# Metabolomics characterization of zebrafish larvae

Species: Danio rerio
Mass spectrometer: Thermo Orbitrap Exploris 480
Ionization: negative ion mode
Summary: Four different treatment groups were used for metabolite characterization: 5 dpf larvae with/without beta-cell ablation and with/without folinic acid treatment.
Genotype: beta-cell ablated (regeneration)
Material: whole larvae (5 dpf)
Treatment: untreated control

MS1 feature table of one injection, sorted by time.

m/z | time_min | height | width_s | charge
269.140 | 2.70 | 7.7e4 | 12 | -
256.784 | 2.70 | 7.6e4 | 10 | -
379.252 | 2.70 | 6.5e4 | 12 | -
384.102 | 2.70 | 6.3e4 | 4 | -
161.022 | 2.70 | 6.1e4 | 12 | -
433.244 | 2.70 | 6.1e4 | 8 | -
411.115 | 2.70 | 6.1e4 | 4 | -
157.087 | 2.71 | 3.7e5 | 5 | -
92.727 | 2.71 | 1.5e5 | 7 | -
260.780 | 2.71 | 7.5e4 | 10 | -
92.838 | 2.71 | 6.6e4 | 10 | -
397.114 | 2.72 | 2.7e5 | 5 | 1
266.933 | 2.72 | 2.7e5 | 6 | -
173.118 | 2.72 | 2.5e5 | 4 | -
201.041 | 2.72 | 1.3e5 | 9 | -
301.166 | 2.72 | 8.9e4 | 6 | -
238.018 | 2.72 | 8.3e4 | 5 | -
195.539 | 2.73 | 6.0e5 | 4 | 2
167.035 | 2.73 | 3.6e5 | 5 | -
300.939 | 2.73 | 2.9e5 | 4 | -
519.202 | 2.73 | 2.7e5 | 6 | 1
298.941 | 2.73 | 2.7e5 | 3 | -
216.981 | 2.73 | 2.5e5 | 4 | -
387.145 | 2.73 | 1.7e5 | 4 | -
334.133 | 2.73 | 1.6e5 | 5 | -
187.134 | 2.73 | 1.6e5 | 5 | -
292.094 | 2.73 | 1.5e5 | 3 | -
226.021 | 2.73 | 1.1e5 | 5 | -
392.084 | 2.73 | 1.1e5 | 4 | -
322.133 | 2.73 | 1.0e5 | 7 | -
165.056 | 2.73 | 8.6e4 | 10 | -
405.249 | 2.73 | 8.0e4 | 9 | -
243.087 | 2.73 | 5.9e4 | 11 | -
174.086 | 2.73 | 5.8e4 | 8 | -
368.012 | 2.73 | 5.8e4 | 3 | -
79.030 | 2.74 | 4.7e5 | 27 | -
184.001 | 2.74 | 3.5e5 | 7 | -
264.935 | 2.74 | 3.1e5 | 6 | -
183.502 | 2.74 | 1.6e5 | 3 | -
165.019 | 2.74 | 1.5e5 | 16 | -
310.096 | 2.74 | 1.4e5 | 4 | -
313.050 | 2.74 | 1.3e5 | 5 | -
270.117 | 2.74 | 7.7e4 | 8 | -
329.233 | 2.74 | 7.3e4 | 6 | -
243.124 | 2.74 | 6.8e4 | 10 | -
200.031 | 2.74 | 6.3e4 | 6 | -
138.050 | 2.74 | 6.3e4 | 9 | -
389.218 | 2.74 | 6.0e4 | 12 | -
382.169 | 2.74 | 5.6e4 | 3 | -
214.029 | 2.74 | 5.5e4 | 4 | -
332.118 | 2.74 | 5.3e4 | 3 | -
229.145 | 2.76 | 4.2e5 | 5 | 1
199.098 | 2.76 | 3.7e5 | 5 | -
247.003 | 2.76 | 2.1e5 | 4 | -
186.067 | 2.76 | 1.9e5 | 5 | -
189.077 | 2.76 | 1.7e5 | 4 | -
117.092 | 2.76 | 1.7e5 | 3 | -
258.782 | 2.76 | 1.4e5 | 11 | -
92.727 | 2.76 | 1.3e5 | 8 | -
112.015 | 2.76 | 1.0e5 | 10 | -
286.969 | 2.76 | 9.4e4 | 5 | -
255.124 | 2.76 | 8.6e4 | 7 | -
347.207 | 2.76 | 7.4e4 | 5 | -
261.007 | 2.77 | 5.9e5 | 4 | 1
85.004 | 2.77 | 5.3e5 | 5 | -
142.981 | 2.77 | 3.6e5 | 5 | -
183.103 | 2.77 | 2.2e5 | 5 | -
275.150 | 2.77 | 1.5e5 | 5 | -
311.071 | 2.77 | 1.4e5 | 4 | -
265.110 | 2.77 | 1.4e5 | 5 | 2
153.086 | 2.77 | 1.2e5 | 10 | -
127.004 | 2.77 | 1.0e5 | 4 | -
188.002 | 2.77 | 9.0e4 | 3 | -
211.134 | 2.77 | 8.2e4 | 5 | -
285.171 | 2.77 | 7.6e4 | 7 | -
197.082 | 2.77 | 7.1e4 | 6 | -
273.134 | 2.77 | 7.0e4 | 13 | -
132.929 | 2.77 | 6.4e4 | 16 | -
288.127 | 2.77 | 6.0e4 | 6 | -
331.140 | 2.77 | 5.3e4 | 7 | -
228.161 | 2.78 | 4.2e5 | 3 | 1
88.004 | 2.78 | 3.7e5 | 20 | -
224.060 | 2.78 | 1.5e5 | 5 | -
192.034 | 2.78 | 1.4e5 | 4 | -
316.991 | 2.78 | 7.1e4 | 3 | -
193.051 | 2.79 | 3.1e5 | 4 | -
294.062 | 2.79 | 2.5e5 | 4 | -
250.075 | 2.79 | 1.5e5 | 5 | -
364.122 | 2.79 | 1.4e5 | 5 | -
537.213 | 2.79 | 1.4e5 | 5 | 1
241.108 | 2.79 | 1.1e5 | 8 | -
897.548 | 2.79 | 9.7e4 | 10 | 1
170.082 | 2.79 | 9.6e4 | 5 | -
550.279 | 2.79 | 9.1e4 | 4 | -
287.150 | 2.79 | 7.7e4 | 10 | -
810.526 | 2.79 | 7.3e4 | 23 | -
94.013 | 2.79 | 6.2e4 | 33 | -
545.279 | 2.79 | 6.2e4 | 5 | -
375.202 | 2.79 | 5.7e4 | 10 | -
473.276 | 2.79 | 5.3e4 | 7 | -
204.067 | 2.80 | 3.1e5 | 5 | -
267.976 | 2.80 | 3.1e5 | 3 | -
265.978 | 2.80 | 3.0e5 | 4 | -
309.280 | 2.80 | 2.2e5 | 15 | 1
475.066 | 2.80 | 2.0e5 | 4 | -
300.157 | 2.80 | 2.0e5 | 4 | -
220.055 | 2.80 | 1.4e5 | 3 | -
571.118 | 2.80 | 1.3e5 | 3 | -
224.026 | 2.80 | 1.0e5 | 3 | -
248.060 | 2.80 | 1.0e5 | 8 | -
472.114 | 2.80 | 9.7e4 | 4 | -
245.096 | 2.80 | 9.1e4 | 3 | -
143.071 | 2.80 | 7.0e4 | 10 | -
353.043 | 2.80 | 6.8e4 | 4 | -
346.162 | 2.80 | 5.8e4 | 3 | -
276.127 | 2.80 | 5.8e4 | 3 | -
419.229 | 2.80 | 5.4e4 | 13 | -
517.211 | 2.81 | 4.3e5 | 5 | 1
399.145 | 2.81 | 3.5e5 | 4 | 1
251.059 | 2.81 | 3.2e5 | 7 | -
222.029 | 2.81 | 3.0e5 | 4 | -
246.073 | 2.81 | 1.9e5 | 4 | -
233.030 | 2.81 | 1.3e5 | 5 | -
168.042 | 2.81 | 1.3e5 | 4 | -
378.069 | 2.81 | 1.2e5 | 3 | -
241.073 | 2.81 | 1.1e5 | 5 | -
214.833 | 2.81 | 8.9e4 | 8 | -
259.099 | 2.81 | 8.4e4 | 3 | -
257.102 | 2.81 | 8.3e4 | 6 | -
591.353 | 2.81 | 8.1e4 | 4 | -
236.093 | 2.81 | 7.8e4 | 5 | -
377.218 | 2.81 | 5.4e4 | 7 | -
188.531 | 2.82 | 5.7e5 | 3 | -
185.082 | 2.82 | 5.5e5 | 5 | -
264.091 | 2.82 | 5.0e5 | 5 | -
238.076 | 2.82 | 4.7e5 | 4 | -
315.175 | 2.82 | 4.0e5 | 6 | 1
265.075 | 2.82 | 2.9e5 | 7 | -
255.078 | 2.82 | 2.9e5 | 3 | -
217.108 | 2.82 | 2.2e5 | 5 | -
204.104 | 2.82 | 1.6e5 | 6 | -
200.056 | 2.82 | 1.4e5 | 3 | -
406.154 | 2.82 | 1.2e5 | 4 | -
413.182 | 2.82 | 1.2e5 | 4 | -
297.058 | 2.82 | 1.2e5 | 4 | -
593.369 | 2.82 | 1.1e5 | 8 | -
378.168 | 2.82 | 1.1e5 | 3 | -
280.119 | 2.82 | 9.9e4 | 4 | -
577.151 | 2.82 | 8.1e4 | 3 | -
225.077 | 2.82 | 7.4e4 | 7 | -
405.213 | 2.82 | 7.2e4 | 5 | -
207.103 | 2.82 | 7.2e4 | 3 | -
445.244 | 2.82 | 7.0e4 | 10 | -
318.065 | 2.82 | 6.8e4 | 3 | -
271.155 | 2.82 | 6.5e4 | 12 | -
477.113 | 2.82 | 6.1e4 | 4 | -
545.179 | 2.82 | 5.8e4 | 3 | -
173.082 | 2.82 | 5.3e4 | 5 | -
193.035 | 2.84 | 4.2e5 | 5 | -
214.145 | 2.84 | 3.4e5 | 4 | -
343.149 | 2.84 | 2.5e5 | 4 | 2
319.140 | 2.84 | 1.8e5 | 6 | -
444.123 | 2.84 | 1.6e5 | 4 | -
296.096 | 2.84 | 1.3e5 | 3 | -
297.088 | 2.84 | 1.2e5 | 3 | -
237.088 | 2.84 | 1.0e5 | 4 | -
286.204 | 2.84 | 9.8e4 | 4 | -
191.020 | 2.84 | 8.1e4 | 4 | -
123.902 | 2.85 | 2.8e5 | 10 | -
271.039 | 2.85 | 2.3e5 | 3 | -
114.936 | 2.85 | 2.1e5 | 7 | -
228.084 | 2.85 | 2.0e5 | 3 | -
342.141 | 2.85 | 1.8e5 | 3 | -
358.670 | 2.85 | 1.7e5 | 4 | 2
322.123 | 2.85 | 1.6e5 | 3 | -
286.003 | 2.85 | 1.6e5 | 5 | -
589.338 | 2.85 | 1.5e5 | 3 | -
578.134 | 2.85 | 1.3e5 | 3 | -
125.900 | 2.85 | 1.3e5 | 8 | -
447.260 | 2.85 | 1.2e5 | 5 | -
116.934 | 2.85 | 1.1e5 | 20 | -
389.030 | 2.85 | 9.7e4 | 3 | -
200.104 | 2.85 | 9.5e4 | 3 | -
300.629 | 2.85 | 7.9e4 | 3 | -
332.154 | 2.85 | 7.1e4 | 3 | -
215.129 | 2.85 | 6.7e4 | 9 | -
201.077 | 2.85 | 5.9e4 | 17 | -
146.908 | 2.85 | 5.7e4 | 15 | -
267.056 | 2.86 | 5.4e5 | 3 | -
97.030 | 2.86 | 4.8e5 | 4 | -
529.786 | 2.86 | 3.0e5 | 5 | -
282.080 | 2.86 | 2.8e5 | 3 | -
760.513 | 2.86 | 2.7e5 | 16 | 1
301.636 | 2.86 | 2.1e5 | 4 | -
157.051 | 2.86 | 1.5e5 | 7 | -
192.067 | 2.86 | 1.5e5 | 5 | -
230.013 | 2.86 | 1.4e5 | 3 | -
529.285 | 2.86 | 1.3e5 | 5 | -
245.103 | 2.86 | 1.1e5 | 6 | -
187.098 | 2.86 | 1.1e5 | 11 | -
489.082 | 2.86 | 7.6e4 | 5 | -
888.563 | 2.86 | 7.3e4 | 27 | -
201.113 | 2.86 | 7.2e4 | 14 | -
274.112 | 2.86 | 5.8e4 | 5 | -
113.024 | 2.87 | 4.4e5 | 5 | -
276.074 | 2.87 | 3.1e5 | 3 | -
308.117 | 2.87 | 3.1e5 | 4 | -
206.082 | 2.87 | 2.7e5 | 4 | -
202.108 | 2.87 | 2.2e5 | 3 | -
75.009 | 2.87 | 2.0e5 | 10 | -
103.004 | 2.87 | 1.9e5 | 10 | -
211.098 | 2.87 | 1.9e5 | 5 | -
248.005 | 2.87 | 1.8e5 | 5 | -
171.066 | 2.87 | 1.6e5 | 5 | -
319.176 | 2.87 | 1.5e5 | 5 | -
375.143 | 2.87 | 1.5e5 | 3 | -
403.140 | 2.87 | 1.2e5 | 3 | -
220.065 | 2.87 | 1.1e5 | 4 | -
196.141 | 2.87 | 1.1e5 | 3 | -
344.156 | 2.87 | 1.0e5 | 6 | -
310.133 | 2.87 | 8.8e4 | 11 | -
252.091 | 2.87 | 6.8e4 | 5 | -
137.024 | 2.87 | 6.6e4 | 12 | -
239.093 | 2.87 | 6.6e4 | 7 | -
215.092 | 2.87 | 6.5e4 | 17 | -
568.268 | 2.88 | 5.4e5 | 4 | 1
514.284 | 2.88 | 5.1e5 | 4 | 1
266.015 | 2.88 | 4.9e5 | 5 | -
493.245 | 2.88 | 4.7e5 | 3 | 1
301.159 | 2.88 | 4.0e5 | 3 | 1
356.098 | 2.88 | 3.3e5 | 4 | -
489.180 | 2.88 | 3.1e5 | 3 | 1
475.165 | 2.88 | 3.0e5 | 4 | -
571.289 | 2.88 | 2.8e5 | 3 | -
881.518 | 2.88 | 2.4e5 | 3 | -
160.025 | 2.88 | 2.1e5 | 3 | -
163.025 | 2.88 | 2.1e5 | 5 | -
595.289 | 2.88 | 2.0e5 | 3 | -
261.134 | 2.88 | 1.9e5 | 5 | -
327.233 | 2.88 | 1.6e5 | 4 | -
306.055 | 2.88 | 1.5e5 | 3 | -
403.197 | 2.88 | 1.5e5 | 5 | -
307.031 | 2.88 | 1.4e5 | 5 | -
333.174 | 2.88 | 1.3e5 | 3 | -
162.023 | 2.88 | 1.2e5 | 6 | -
485.240 | 2.88 | 1.1e5 | 3 | -
299.621 | 2.88 | 1.1e5 | 4 | -
595.385 | 2.88 | 1.1e5 | 4 | -
345.166 | 2.88 | 1.1e5 | 4 | -
441.213 | 2.88 | 1.0e5 | 3 | -
313.120 | 2.88 | 9.3e4 | 5 | -
290.644 | 2.88 | 9.0e4 | 4 | -
526.258 | 2.88 | 8.9e4 | 3 | -
417.213 | 2.88 | 8.5e4 | 6 | -
585.330 | 2.88 | 8.0e4 | 3 | -
180.034 | 2.88 | 7.7e4 | 6 | -
379.999 | 2.88 | 7.6e4 | 4 | -
177.063 | 2.88 | 7.5e4 | 5 | -
518.161 | 2.88 | 6.9e4 | 3 | -
535.197 | 2.88 | 6.8e4 | 8 | -
361.187 | 2.88 | 6.5e4 | 5 | -
279.233 | 2.88 | 6.4e4 | 5 | -
307.618 | 2.88 | 5.8e4 | 3 | -
433.244 | 2.88 | 5.7e4 | 5 | -
232.029 | 2.88 | 5.6e4 | 4 | -
411.202 | 2.88 | 5.5e4 | 5 | -
373.093 | 2.88 | 5.3e4 | 3 | -
289.636 | 2.88 | 5.3e4 | 3 | -
524.300 | 2.89 | 6.0e5 | 4 | 1
85.004 | 2.89 | 5.8e5 | 7 | -
561.331 | 2.89 | 5.6e5 | 3 | 1
266.103 | 2.89 | 4.5e5 | 4 | -
537.331 | 2.89 | 4.4e5 | 3 | -
643.289 | 2.89 | 3.5e5 | 3 | 1
287.143 | 2.89 | 3.4e5 | 4 | -
586.314 | 2.89 | 3.3e5 | 4 | 1
599.320 | 2.89 | 3.3e5 | 3 | -
600.329 | 2.89 | 2.9e5 | 4 | 1
607.349 | 2.89 | 2.7e5 | 4 | 1
459.098 | 2.89 | 2.6e5 | 4 | 1
887.557 | 2.89 | 2.5e5 | 23 | -
446.139 | 2.89 | 2.5e5 | 3 | -
563.347 | 2.89 | 2.3e5 | 3 | -
564.329 | 2.89 | 2.3e5 | 4 | -
611.379 | 2.89 | 2.2e5 | 4 | 1
540.331 | 2.89 | 1.9e5 | 4 | -
487.082 | 2.89 | 1.9e5 | 4 | -
459.141 | 2.89 | 1.9e5 | 4 | -
597.305 | 2.89 | 1.8e5 | 3 | -
632.347 | 2.89 | 1.7e5 | 3 | -
276.628 | 2.89 | 1.7e5 | 4 | -
522.284 | 2.89 | 1.5e5 | 3 | -
535.315 | 2.89 | 1.5e5 | 3 | -
283.636 | 2.89 | 1.5e5 | 3 | -
578.346 | 2.89 | 1.3e5 | 4 | -
206.046 | 2.89 | 1.2e5 | 3 | -
397.114 | 2.89 | 1.2e5 | 3 | -
277.122 | 2.89 | 1.1e5 | 3 | -
554.346 | 2.89 | 1.1e5 | 4 | -
443.091 | 2.89 | 1.1e5 | 3 | -
348.157 | 2.89 | 1.0e5 | 3 | -
215.050 | 2.89 | 9.8e4 | 4 | -
602.302 | 2.89 | 9.8e4 | 4 | -
452.279 | 2.89 | 9.5e4 | 4 | -
566.347 | 2.89 | 7.9e4 | 5 | -
838.554 | 2.89 | 7.7e4 | 40 | -
509.300 | 2.89 | 7.4e4 | 3 | -
210.044 | 2.89 | 6.3e4 | 5 | -
202.029 | 2.89 | 6.2e4 | 3 | -
290.154 | 2.89 | 6.0e4 | 3 | -
106.986 | 2.89 | 5.5e4 | 31 | -
312.113 | 2.89 | 5.4e4 | 3 | -
461.114 | 2.90 | 5.7e5 | 4 | 1
481.246 | 2.90 | 3.5e5 | 5 | 2
352.155 | 2.90 | 2.3e5 | 4 | 2
591.318 | 2.90 | 2.2e5 | 3 | 1
407.218 | 2.90 | 2.1e5 | 3 | 2
605.333 | 2.90 | 1.5e5 | 8 | 1
467.231 | 2.90 | 1.3e5 | 5 | 2
158.082 | 2.90 | 9.4e4 | 17 | -
304.122 | 2.90 | 6.5e4 | 5 | -
372.130 | 2.91 | 5.0e5 | 8 | 1
386.146 | 2.91 | 2.8e5 | 7 | 1
480.239 | 2.91 | 2.2e5 | 4 | 2
80.002 | 2.91 | 1.0e5 | 39 | -
720.898 | 2.91 | 8.0e4 | 5 | -
362.101 | 2.93 | 2.8e5 | 8 | -
96.970 | 2.93 | 2.5e5 | 5 | -
257.049 | 2.93 | 2.0e5 | 15 | -
364.098 | 2.93 | 8.8e4 | 11 | -
321.046 | 2.93 | 8.3e4 | 12 | -
280.086 | 2.93 | 7.0e4 | 37 | -
505.183 | 2.93 | 6.2e4 | 3 | -
134.061 | 2.94 | 2.4e5 | 12 | -
109.986 | 2.94 | 1.3e5 | 36 | -
95.025 | 2.95 | 3.1e5 | 18 | -
214.028 | 2.95 | 1.1e5 | 14 | -
343.206 | 2.95 | 7.4e4 | 5 | -
117.056 | 2.97 | 2.6e5 | 4 | -
357.110 | 2.97 | 8.6e4 | 8 | -
230.071 | 2.97 | 6.7e4 | 9 | -
141.017 | 2.97 | 6.3e4 | 7 | -
170.021 | 2.98 | 4.3e5 | 19 | -
332.045 | 2.98 | 3.4e5 | 14 | 1
172.098 | 2.98 | 2.8e5 | 18 | -
861.549 | 2.98 | 2.3e5 | 23 | -
246.038 | 2.98 | 1.5e5 | 17 | -
786.529 | 2.98 | 1.0e5 | 18 | 1
270.008 | 2.98 | 9.7e4 | 16 | -
178.061 | 2.98 | 8.1e4 | 8 | -
184.036 | 2.98 | 7.9e4 | 10 | -
85.030 | 2.99 | 4.8e5 | 7 | 1
87.009 | 2.99 | 4.8e5 | 6 | -
744.519 | 2.99 | 2.7e5 | 19 | 1
79.030 | 2.99 | 2.6e5 | 2 | -
278.090 | 2.99 | 1.6e5 | 17 | -
127.001 | 2.99 | 1.3e5 | 34 | -
181.122 | 2.99 | 1.3e5 | 13 | -
216.024 | 2.99 | 6.1e4 | 20 | -
202.091 | 2.99 | 5.8e4 | 5 | -
200.129 | 2.99 | 5.5e4 | 11 | -
87.045 | 3.01 | 2.2e5 | 21 | -
848.544 | 3.01 | 9.4e4 | 22 | -
248.096 | 3.01 | 5.9e4 | 9 | -
117.056 | 3.02 | 3.9e5 | 3 | -
100.934 | 3.02 | 1.5e5 | 33 | -
273.128 | 3.03 | 2.1e5 | 19 | 1
88.004 | 3.04 | 4.0e5 | 17 | -
79.030 | 3.04 | 2.2e5 | 5 | -
849.547 | 3.04 | 5.5e4 | 27 | -
201.088 | 3.04 | 5.4e4 | 30 | -
389.055 | 3.05 | 2.3e5 | 36 | -
224.060 | 3.05 | 2.1e5 | 19 | -
99.009 | 3.08 | 2.0e5 | 8 | -
277.156 | 3.08 | 1.8e5 | 6 | 1
94.981 | 3.11 | 3.0e5 | 3 | -
117.929 | 3.11 | 1.3e5 | 32 | -
144.923 | 3.11 | 1.1e5 | 33 | -
165.023 | 3.11 | 1.0e5 | 33 | -
305.052 | 3.11 | 9.0e4 | 24 | -
160.935 | 3.12 | 8.5e4 | 34 | -
174.947 | 3.12 | 6.7e4 | 19 | -
240.871 | 3.12 | 6.0e4 | 8 | -
294.046 | 3.12 | 5.5e4 | 17 | -
164.035 | 3.13 | 1.4e5 | 25 | -
286.003 | 3.13 | 1.2e5 | 24 | -
284.934 | 3.13 | 1.1e5 | 26 | -
371.026 | 3.13 | 7.7e4 | 29 | -
229.029 | 3.13 | 6.6e4 | 10 | -
236.953 | 3.13 | 5.6e4 | 12 | -
302.945 | 3.14 | 8.1e4 | 25 | -
371.044 | 3.14 | 7.8e4 | 29 | -
202.091 | 3.14 | 6.4e4 | 14 | -
339.088 | 3.14 | 5.7e4 | 25 | -
862.558 | 3.16 | 2.4e5 | 28 | -
99.009 | 3.16 | 2.4e5 | 6 | -
318.940 | 3.16 | 8.0e4 | 21 | -
162.982 | 3.16 | 5.8e4 | 41 | -
85.030 | 3.18 | 5.0e5 | 9 | -
140.986 | 3.18 | 3.2e5 | 36 | -
